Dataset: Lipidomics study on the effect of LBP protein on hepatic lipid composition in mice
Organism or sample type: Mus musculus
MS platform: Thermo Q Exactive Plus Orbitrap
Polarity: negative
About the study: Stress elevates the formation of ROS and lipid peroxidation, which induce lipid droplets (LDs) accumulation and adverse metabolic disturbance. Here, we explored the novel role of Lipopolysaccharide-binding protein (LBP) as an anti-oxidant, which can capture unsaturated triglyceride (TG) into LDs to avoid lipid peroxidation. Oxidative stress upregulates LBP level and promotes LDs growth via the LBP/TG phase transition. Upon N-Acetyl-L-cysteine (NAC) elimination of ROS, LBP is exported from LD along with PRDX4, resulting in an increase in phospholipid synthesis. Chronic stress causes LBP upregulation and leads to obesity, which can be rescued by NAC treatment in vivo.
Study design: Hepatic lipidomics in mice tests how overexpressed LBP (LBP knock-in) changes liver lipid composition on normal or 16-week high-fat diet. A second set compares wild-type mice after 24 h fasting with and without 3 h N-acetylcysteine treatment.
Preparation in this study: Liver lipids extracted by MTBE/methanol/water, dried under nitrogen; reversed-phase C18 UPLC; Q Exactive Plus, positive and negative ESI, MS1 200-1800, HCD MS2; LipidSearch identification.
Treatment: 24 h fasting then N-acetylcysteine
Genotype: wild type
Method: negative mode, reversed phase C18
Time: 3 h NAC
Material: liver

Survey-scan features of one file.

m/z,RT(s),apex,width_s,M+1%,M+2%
686.511,769,9.7e4,6,-,-
698.585,769,9.5e4,12,-,-
936.678,769,6.7e4,7,64,-
756.592,770,7.5e5,12,43,-
1000.739,770,2.2e5,7,84,33
732.614,770,1.2e5,10,-,-
1195.780,770,8.0e4,7,63,-
215.021,770,5.9e4,11,-,-
694.594,772,2.2e5,10,-,-
772.610,772,2.1e5,8,-,-
721.613,772,1.8e5,10,-,-
699.590,772,9.9e4,12,-,-
828.696,772,7.6e4,7,-,-
750.587,772,7.4e4,10,-,-
1064.659,772,6.3e4,10,-,-
796.666,773,5.4e5,7,64,-
956.652,773,5.3e5,5,65,-
888.670,773,5.0e5,10,55,20
978.649,773,3.2e5,7,70,-
881.684,773,2.9e5,7,60,-
210.668,773,2.8e5,5,-,-
527.447,773,2.0e5,5,-,-
942.687,773,2.0e5,5,61,-
210.919,773,1.4e5,5,-,-
864.668,773,1.4e5,8,77,48
1044.761,773,1.4e5,7,88,-
210.675,773,1.1e5,8,-,-
900.633,773,1.0e5,5,-,-
884.684,773,1.0e5,4,-,-
776.603,773,8.1e4,16,67,-
210.925,773,6.0e4,5,-,-
915.681,775,5.0e5,7,41,-
1131.764,775,3.1e5,7,63,31
872.676,775,2.9e5,10,-,-
714.625,775,1.7e5,7,57,-
717.615,776,7.0e5,5,46,-
671.577,776,6.0e5,5,32,-
862.655,776,4.0e5,7,55,-
632.599,776,3.8e5,7,42,-
1026.753,776,2.3e5,11,70,22
